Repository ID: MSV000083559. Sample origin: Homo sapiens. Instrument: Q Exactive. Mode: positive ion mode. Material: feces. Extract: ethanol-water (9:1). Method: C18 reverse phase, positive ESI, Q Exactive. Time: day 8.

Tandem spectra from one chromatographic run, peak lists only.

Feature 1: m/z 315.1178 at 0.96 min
BEGIN PEAKS
105.034 [17.2]
149.060 [100.0]
150.063 [10.0]
END PEAKS

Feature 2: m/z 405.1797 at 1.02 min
BEGIN PEAKS
199.064 [34.8]
200.068 [4.0]
217.075 [48.7]
218.078 [3.4]
227.059 [16.1]
235.084 [4.8]
245.070 [100.0]
246.073 [8.4]
263.080 [10.7]
323.153 [3.5]
341.163 [7.6]
359.174 [8.9]
END PEAKS

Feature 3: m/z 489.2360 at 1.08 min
BEGIN PEAKS
73.029 [4.4]
102.122 [4.2]
120.833 [4.6]
140.068 [18.6]
187.028 [24.6]
205.038 [21.1]
217.075 [5.0]
311.116 [25.6]
329.127 [100.0]
330.130 [8.9]
344.841 [4.2]
357.768 [4.6]
402.109 [4.0]
418.039 [4.7]
END PEAKS

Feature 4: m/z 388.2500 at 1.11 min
BEGIN PEAKS
57.017 [2.1]
74.097 [4.0]
87.044 [4.1]
89.060 [100.0]
90.063 [3.6]
133.086 [62.8]
134.090 [3.8]
140.068 [56.4]
163.076 [3.0]
175.034 [3.3]
177.112 [15.6]
221.140 [2.7]
353.901 [2.3]
371.229 [16.8]
END PEAKS

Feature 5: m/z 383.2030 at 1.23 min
BEGIN PEAKS
73.029 [3.6]
97.028 [7.4]
140.068 [32.1]
157.050 [14.7]
181.084 [36.2]
225.110 [100.0]
226.114 [10.5]
END PEAKS

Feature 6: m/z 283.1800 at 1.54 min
BEGIN PEAKS
73.029 [2.2]
87.044 [2.4]
89.060 [100.0]
90.063 [4.8]
99.044 [2.2]
133.086 [44.9]
134.089 [3.1]
177.112 [8.9]
195.123 [2.4]
239.149 [5.0]
265.141 [10.1]
END PEAKS

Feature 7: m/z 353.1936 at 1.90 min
BEGIN PEAKS
70.065 [1.2]
131.049 [2.1]
163.075 [1.4]
335.147 [1.3]
335.183 [2.4]
353.194 [100.0]
END PEAKS

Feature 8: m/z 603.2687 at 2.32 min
BEGIN PEAKS
227.059 [19.0]
245.069 [100.0]
246.073 [9.3]
263.080 [46.7]
264.084 [3.5]
268.086 [2.4]
415.164 [96.0]
416.167 [16.6]
END PEAKS

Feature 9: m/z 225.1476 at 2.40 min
BEGIN PEAKS
71.049 [9.5]
93.070 [6.5]
95.049 [11.0]
99.044 [12.6]
121.101 [6.9]
123.080 [6.9]
137.096 [9.5]
149.096 [11.5]
163.076 [7.7]
165.127 [8.7]
167.107 [9.0]
191.070 [7.2]
207.138 [38.2]
225.146 [100.0]
END PEAKS

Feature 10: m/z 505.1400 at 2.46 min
BEGIN PEAKS
163.028 [4.4]
179.001 [11.8]
197.012 [41.1]
198.015 [2.4]
215.023 [10.8]
249.043 [3.8]
267.054 [71.1]
268.057 [7.8]
285.064 [16.3]
295.048 [100.0]
296.052 [12.9]
311.080 [4.9]
313.059 [11.5]
459.132 [3.7]
END PEAKS

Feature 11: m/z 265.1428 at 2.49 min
BEGIN PEAKS
93.070 [9.5]
95.049 [7.9]
99.044 [12.5]
107.086 [7.7]
109.065 [9.2]
119.086 [10.8]
123.081 [8.1]
149.096 [7.2]
159.117 [7.3]
161.096 [9.5]
189.112 [7.2]
205.122 [9.1]
247.133 [14.5]
265.141 [100.0]
END PEAKS

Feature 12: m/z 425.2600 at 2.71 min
BEGIN PEAKS
85.065 [8.7]
93.070 [9.2]
95.049 [8.2]
95.086 [9.8]
99.044 [13.0]
107.085 [10.5]
109.065 [12.3]
111.081 [9.0]
121.101 [8.1]
123.080 [12.3]
125.096 [11.2]
153.091 [9.0]
351.215 [13.2]
425.255 [100.0]
END PEAKS

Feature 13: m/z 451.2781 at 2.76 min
BEGIN PEAKS
99.044 [9.2]
107.085 [7.1]
109.065 [7.3]
109.101 [6.9]
123.081 [7.1]
125.096 [12.1]
217.144 [7.8]
225.110 [7.3]
227.128 [8.4]
245.137 [10.0]
335.145 [7.2]
335.183 [12.1]
393.229 [7.9]
451.273 [100.0]
END PEAKS

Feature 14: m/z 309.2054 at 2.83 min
BEGIN PEAKS
83.049 [100.0]
85.065 [32.9]
99.044 [59.5]
107.086 [40.3]
109.065 [37.5]
123.080 [48.4]
125.096 [55.0]
149.096 [37.8]
153.091 [38.0]
163.112 [46.7]
205.123 [33.3]
273.185 [40.8]
291.194 [77.5]
309.204 [54.9]
END PEAKS

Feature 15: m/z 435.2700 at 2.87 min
BEGIN PEAKS
83.084 [32.7]
97.100 [24.6]
111.079 [23.8]
125.096 [51.9]
157.086 [22.4]
171.102 [14.3]
175.097 [44.2]
189.112 [56.1]
213.112 [66.9]
227.128 [80.6]
231.123 [76.6]
245.138 [100.0]
383.206 [19.8]
401.216 [51.5]
END PEAKS

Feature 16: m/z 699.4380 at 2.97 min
BEGIN PEAKS
229.075 [9.4]
241.111 [2.3]
247.085 [3.6]
251.095 [2.7]
269.106 [14.2]
287.117 [3.6]
333.173 [6.8]
351.184 [10.9]
369.195 [100.0]
370.198 [16.9]
387.205 [30.5]
388.209 [4.6]
410.221 [2.6]
699.437 [2.2]
END PEAKS

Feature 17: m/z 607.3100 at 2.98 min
BEGIN PEAKS
229.075 [11.8]
241.112 [3.9]
247.085 [4.2]
251.095 [4.8]
269.106 [17.3]
287.115 [3.9]
333.173 [9.6]
351.184 [15.4]
369.195 [100.0]
370.198 [17.4]
387.206 [31.2]
388.209 [5.9]
410.222 [3.2]
607.311 [4.5]
END PEAKS

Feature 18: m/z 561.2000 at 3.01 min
BEGIN PEAKS
59.050 [5.8]
125.096 [2.7]
179.001 [10.8]
197.012 [47.8]
215.023 [14.1]
237.044 [3.8]
277.074 [6.2]
295.085 [46.0]
296.088 [5.2]
313.096 [9.0]
323.080 [100.0]
324.083 [12.8]
341.091 [10.8]
515.194 [4.1]
END PEAKS

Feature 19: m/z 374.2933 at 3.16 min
BEGIN PEAKS
81.070 [61.5]
93.070 [61.7]
95.086 [69.0]
99.044 [71.0]
107.086 [89.6]
109.101 [50.9]
123.080 [57.3]
125.096 [100.0]
135.080 [60.2]
153.091 [55.7]
155.107 [73.4]
163.039 [53.9]
169.086 [65.7]
293.209 [53.1]
END PEAKS

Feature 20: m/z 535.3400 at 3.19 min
BEGIN PEAKS
81.070 [51.6]
83.049 [52.5]
99.044 [46.8]
107.085 [67.9]
111.080 [42.9]
119.085 [42.9]
123.080 [44.0]
125.096 [100.0]
133.101 [52.2]
157.101 [56.6]
171.117 [45.0]
217.122 [61.5]
227.127 [43.5]
235.133 [69.9]
END PEAKS

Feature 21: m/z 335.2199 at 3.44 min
BEGIN PEAKS
71.086 [2.8]
81.070 [4.0]
93.070 [3.4]
95.086 [5.0]
99.081 [2.7]
107.086 [3.0]
109.065 [2.7]
109.101 [3.2]
119.085 [2.9]
123.081 [2.7]
125.096 [3.3]
145.101 [2.9]
317.210 [3.1]
335.219 [100.0]
END PEAKS

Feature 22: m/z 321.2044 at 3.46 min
BEGIN PEAKS
69.070 [4.6]
81.070 [6.2]
93.070 [6.0]
95.086 [6.6]
99.080 [4.5]
107.086 [6.6]
109.102 [5.5]
121.101 [4.7]
125.096 [4.6]
133.101 [4.4]
135.080 [4.3]
139.039 [9.2]
149.060 [23.2]
321.203 [100.0]
END PEAKS

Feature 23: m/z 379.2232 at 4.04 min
BEGIN PEAKS
55.018 [2.5]
175.016 [100.0]
176.019 [6.0]
193.026 [27.3]
249.089 [29.8]
250.092 [3.4]
305.151 [8.5]
323.162 [5.6]
337.104 [3.1]
END PEAKS

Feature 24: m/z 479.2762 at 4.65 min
BEGIN PEAKS
55.018 [7.4]
57.070 [3.5]
137.000 [77.2]
147.021 [3.9]
191.010 [15.7]
193.062 [11.7]
200.995 [9.5]
219.006 [100.0]
220.009 [7.4]
237.016 [7.8]
275.068 [15.1]
293.078 [14.2]
349.141 [20.4]
405.204 [4.2]
END PEAKS

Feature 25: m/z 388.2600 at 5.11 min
BEGIN PEAKS
57.070 [2.9]
87.044 [2.9]
89.060 [100.0]
90.063 [2.4]
109.101 [2.6]
133.086 [55.6]
134.090 [2.3]
149.024 [3.2]
149.133 [2.2]
177.112 [20.8]
184.889 [14.8]
252.876 [2.7]
371.228 [23.1]
372.230 [6.7]
END PEAKS

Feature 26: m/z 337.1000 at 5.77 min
BEGIN PEAKS
57.070 [7.1]
59.050 [2.7]
69.070 [5.5]
71.086 [4.7]
83.086 [5.6]
89.060 [5.3]
95.086 [3.4]
97.065 [4.8]
97.101 [3.3]
109.101 [3.9]
146.994 [3.6]
303.301 [3.5]
321.316 [3.8]
337.105 [100.0]
END PEAKS

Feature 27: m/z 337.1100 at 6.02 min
BEGIN PEAKS
57.070 [83.0]
73.052 [72.3]
115.138 [65.8]
116.147 [95.5]
180.234 [82.4]
202.873 [81.3]
212.106 [100.0]
320.152 [87.6]
END PEAKS

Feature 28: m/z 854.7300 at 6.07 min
BEGIN PEAKS
50.952 [4.6]
51.058 [3.7]
59.050 [10.7]
82.913 [4.2]
250.252 [5.1]
262.253 [100.0]
263.257 [21.0]
280.261 [5.4]
415.937 [4.9]
525.219 [5.0]
670.840 [5.9]
END PEAKS

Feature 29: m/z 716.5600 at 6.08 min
BEGIN PEAKS
52.015 [3.8]
53.954 [4.4]
56.920 [4.4]
59.050 [7.6]
62.018 [5.0]
239.154 [5.2]
252.269 [11.6]
264.268 [100.0]
265.272 [21.4]
518.495 [10.1]
END PEAKS

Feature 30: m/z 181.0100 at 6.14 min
BEGIN PEAKS
57.935 [3.9]
98.961 [10.5]
114.956 [3.1]
116.972 [100.0]
117.981 [4.2]
125.972 [5.7]
139.098 [2.7]
139.988 [87.9]
140.082 [2.5]
140.996 [17.1]
141.066 [2.7]
148.962 [2.9]
164.082 [6.4]
END PEAKS

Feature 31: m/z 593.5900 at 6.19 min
BEGIN PEAKS
95.086 [5.1]
236.237 [8.8]
244.292 [4.6]
262.252 [8.7]
264.268 [41.0]
282.278 [5.7]
309.325 [35.7]
310.309 [100.0]
311.313 [20.0]
327.338 [24.2]
END PEAKS

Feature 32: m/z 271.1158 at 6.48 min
BEGIN PEAKS
61.992 [3.4]
90.977 [7.0]
118.103 [4.1]
124.087 [7.8]
125.071 [4.1]
135.003 [7.9]
148.087 [5.5]
148.180 [4.0]
162.998 [19.7]
170.877 [4.2]
230.140 [75.2]
231.125 [39.4]
271.116 [100.0]
END PEAKS

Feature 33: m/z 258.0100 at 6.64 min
BEGIN PEAKS
80.948 [2.6]
87.977 [100.0]
90.977 [7.9]
104.008 [70.4]
105.004 [9.2]
107.060 [6.7]
147.014 [13.9]
148.010 [6.0]
155.964 [2.6]
190.020 [20.9]
191.015 [2.9]
END PEAKS

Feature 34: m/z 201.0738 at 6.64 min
BEGIN PEAKS
59.061 [2.8]
74.097 [3.0]
90.977 [99.0]
117.959 [2.8]
128.143 [23.8]
160.087 [3.1]
161.069 [8.6]
161.082 [3.6]
161.095 [3.5]
162.115 [2.7]
174.103 [4.5]
184.045 [4.4]
197.172 [2.6]
201.073 [100.0]
END PEAKS

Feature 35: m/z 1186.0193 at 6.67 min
BEGIN PEAKS
88.014 [4.6]
106.994 [4.6]
240.286 [5.6]
288.931 [5.8]
313.274 [9.3]
479.569 [6.3]
591.492 [40.6]
592.499 [11.1]
617.510 [100.0]
618.516 [26.0]
1170.981 [7.1]
END PEAKS

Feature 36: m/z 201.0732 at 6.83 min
BEGIN PEAKS
64.978 [2.2]
90.977 [100.0]
100.076 [2.0]
128.143 [14.1]
158.965 [2.4]
160.088 [6.1]
160.100 [2.1]
161.019 [2.7]
161.069 [7.6]
161.094 [3.5]
174.102 [2.7]
184.045 [7.6]
201.073 [86.1]
END PEAKS

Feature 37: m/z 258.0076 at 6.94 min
BEGIN PEAKS
80.948 [18.0]
87.977 [100.0]
90.977 [9.1]
104.008 [77.1]
105.004 [9.2]
147.014 [17.8]
148.009 [4.2]
155.965 [5.4]
190.020 [25.2]
END PEAKS

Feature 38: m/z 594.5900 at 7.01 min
BEGIN PEAKS
59.061 [5.8]
82.065 [3.5]
236.237 [40.9]
237.240 [3.7]
252.268 [7.3]
264.268 [100.0]
265.271 [15.9]
282.278 [10.6]
309.326 [13.5]
310.308 [50.5]
311.312 [15.1]
312.323 [2.2]
327.336 [11.5]
576.570 [6.9]
END PEAKS

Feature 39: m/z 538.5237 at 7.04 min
BEGIN PEAKS
64.978 [3.1]
90.977 [3.5]
121.101 [2.2]
216.924 [2.1]
252.269 [10.0]
264.268 [100.0]
265.272 [18.6]
281.294 [17.9]
282.247 [2.7]
282.278 [60.1]
283.282 [19.3]
299.305 [14.6]
386.986 [2.6]
488.488 [2.6]
END PEAKS

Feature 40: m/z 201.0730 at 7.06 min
BEGIN PEAKS
90.977 [100.0]
128.143 [7.3]
161.069 [4.5]
161.095 [2.1]
184.044 [2.8]
201.073 [74.4]
END PEAKS

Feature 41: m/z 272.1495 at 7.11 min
BEGIN PEAKS
64.978 [2.1]
90.977 [3.8]
124.087 [7.3]
135.003 [9.6]
148.087 [4.3]
149.071 [5.2]
162.997 [8.0]
184.889 [2.3]
230.140 [45.0]
231.124 [20.4]
231.143 [4.6]
232.069 [16.1]
232.127 [2.1]
272.150 [100.0]
END PEAKS

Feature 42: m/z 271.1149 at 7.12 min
BEGIN PEAKS
64.978 [2.3]
90.977 [13.3]
124.087 [11.3]
135.003 [37.7]
148.087 [4.0]
149.071 [8.5]
162.998 [31.5]
184.889 [7.4]
189.114 [2.9]
225.110 [3.6]
230.090 [2.5]
230.140 [100.0]
231.124 [49.5]
271.115 [94.9]
END PEAKS

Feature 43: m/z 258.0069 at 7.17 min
BEGIN PEAKS
80.948 [13.1]
87.977 [100.0]
90.977 [8.4]
104.008 [80.6]
105.004 [14.1]
105.011 [2.2]
120.987 [4.2]
147.014 [14.7]
148.009 [6.4]
155.965 [5.3]
190.020 [21.4]
END PEAKS

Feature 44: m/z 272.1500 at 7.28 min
BEGIN PEAKS
64.978 [1.3]
90.977 [2.3]
124.087 [4.0]
135.003 [12.0]
148.087 [4.7]
149.071 [5.9]
162.998 [11.7]
184.888 [4.2]
230.140 [52.8]
231.124 [23.3]
231.144 [5.7]
232.070 [19.6]
232.127 [4.9]
272.150 [100.0]
END PEAKS

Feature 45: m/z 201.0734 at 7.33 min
BEGIN PEAKS
90.977 [100.0]
128.143 [4.7]
160.087 [3.2]
161.069 [4.9]
184.045 [5.0]
201.073 [66.5]
END PEAKS

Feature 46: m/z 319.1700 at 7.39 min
BEGIN PEAKS
59.061 [2.0]
64.978 [2.6]
80.948 [2.6]
82.945 [15.1]
90.977 [3.4]
91.116 [1.8]
129.855 [1.8]
184.889 [15.1]
263.128 [2.0]
319.166 [100.0]
END PEAKS

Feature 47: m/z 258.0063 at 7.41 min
BEGIN PEAKS
80.948 [13.3]
87.977 [100.0]
90.977 [7.9]
104.008 [76.0]
105.004 [11.4]
105.011 [2.6]
120.987 [3.7]
147.014 [16.3]
148.009 [5.6]
190.020 [26.3]
END PEAKS

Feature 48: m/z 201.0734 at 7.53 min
BEGIN PEAKS
90.977 [100.0]
128.143 [3.8]
184.045 [4.5]
201.073 [59.2]
END PEAKS

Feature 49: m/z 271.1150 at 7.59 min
BEGIN PEAKS
64.978 [3.0]
90.977 [10.2]
124.087 [9.9]
135.003 [36.4]
148.087 [8.6]
149.071 [6.3]
162.998 [24.2]
184.889 [7.1]
213.114 [2.3]
225.111 [2.4]
230.090 [2.3]
230.140 [92.2]
231.124 [35.8]
271.115 [100.0]
END PEAKS

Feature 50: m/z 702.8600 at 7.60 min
BEGIN PEAKS
59.050 [2.9]
73.029 [3.1]
90.977 [57.5]
97.856 [2.6]
102.975 [2.4]
158.964 [60.9]
162.999 [3.0]
226.952 [100.0]
294.938 [3.0]
338.177 [2.6]
348.353 [2.4]
351.291 [2.9]
362.925 [15.2]
646.413 [2.7]
END PEAKS

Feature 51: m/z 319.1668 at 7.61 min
BEGIN PEAKS
75.023 [1.5]
80.948 [2.1]
82.945 [9.0]
90.977 [2.0]
141.988 [1.5]
182.894 [2.1]
184.889 [16.1]
319.166 [100.0]
END PEAKS

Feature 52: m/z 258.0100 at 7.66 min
BEGIN PEAKS
59.061 [2.4]
80.948 [22.1]
87.977 [100.0]
90.977 [18.2]
104.008 [65.0]
105.004 [15.4]
120.987 [2.5]
124.087 [3.9]
147.014 [17.2]
148.009 [8.9]
155.965 [2.0]
190.020 [20.3]
END PEAKS

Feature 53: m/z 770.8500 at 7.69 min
BEGIN PEAKS
90.977 [47.5]
158.964 [55.6]
226.952 [100.0]
227.955 [3.0]
294.938 [2.9]
362.927 [14.1]
430.913 [5.0]
END PEAKS

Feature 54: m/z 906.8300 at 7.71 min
BEGIN PEAKS
90.977 [34.2]
158.964 [42.7]
226.952 [100.0]
362.927 [18.1]
430.915 [13.8]
END PEAKS
